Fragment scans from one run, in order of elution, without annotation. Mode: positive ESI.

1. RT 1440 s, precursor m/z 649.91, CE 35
strong (>30%): 413.86 519.01 584.28 588.09 605.85 631.77 633.37
medium (5-30%): 309.25 354.99 360.41

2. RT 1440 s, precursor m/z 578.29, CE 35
strong (>30%): 447.02
medium (5-30%): 241.99 378.03 471.89 559.15 560.28 561.04
weak (<5%): 216.19 221.36 487.59

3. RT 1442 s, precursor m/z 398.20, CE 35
strong (>30%): 131.93
medium (5-30%): 251.14 362.23 380.21
weak (<5%): 212.96 223.12 248.82 249.48 267.10 379.36

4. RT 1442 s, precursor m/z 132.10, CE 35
strong (>30%): 85.85

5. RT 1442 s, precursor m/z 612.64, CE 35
strong (>30%): 355.19 484.22 595.13
medium (5-30%): 385.38 450.21 466.16 481.15 550.44 593.73 605.05

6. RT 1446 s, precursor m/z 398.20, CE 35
strong (>30%): 131.99
medium (5-30%): 251.10 379.32 380.25
weak (<5%): 223.12 248.96 261.07 267.13 362.24 381.18

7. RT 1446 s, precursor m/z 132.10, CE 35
strong (>30%): 85.85

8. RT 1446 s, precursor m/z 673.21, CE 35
strong (>30%): 471.39 542.39 554.87 586.68 596.47 607.57 626.89 629.24 654.37 661.52

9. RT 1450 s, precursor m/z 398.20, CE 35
strong (>30%): 131.90
medium (5-30%): 251.11 379.95
weak (<5%): 249.12 261.25 267.11 362.25 381.15 389.79 391.49

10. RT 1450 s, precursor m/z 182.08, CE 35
strong (>30%): 164.91
medium (5-30%): 135.91

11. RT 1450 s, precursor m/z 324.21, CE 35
strong (>30%): 268.14
weak (<5%): 132.06 212.04 306.09

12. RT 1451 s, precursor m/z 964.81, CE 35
strong (>30%): 947.33
medium (5-30%): 607.30 706.32 760.39 816.98 835.56 837.29 946.28

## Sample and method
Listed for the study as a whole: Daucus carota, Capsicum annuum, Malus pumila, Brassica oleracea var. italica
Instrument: LTQ-FT (Thermo Fisher Scientific)
Sample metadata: tissue: fruit; organism: Capsicum annuum; isolate: KDRI2022_SE62_KP008
Data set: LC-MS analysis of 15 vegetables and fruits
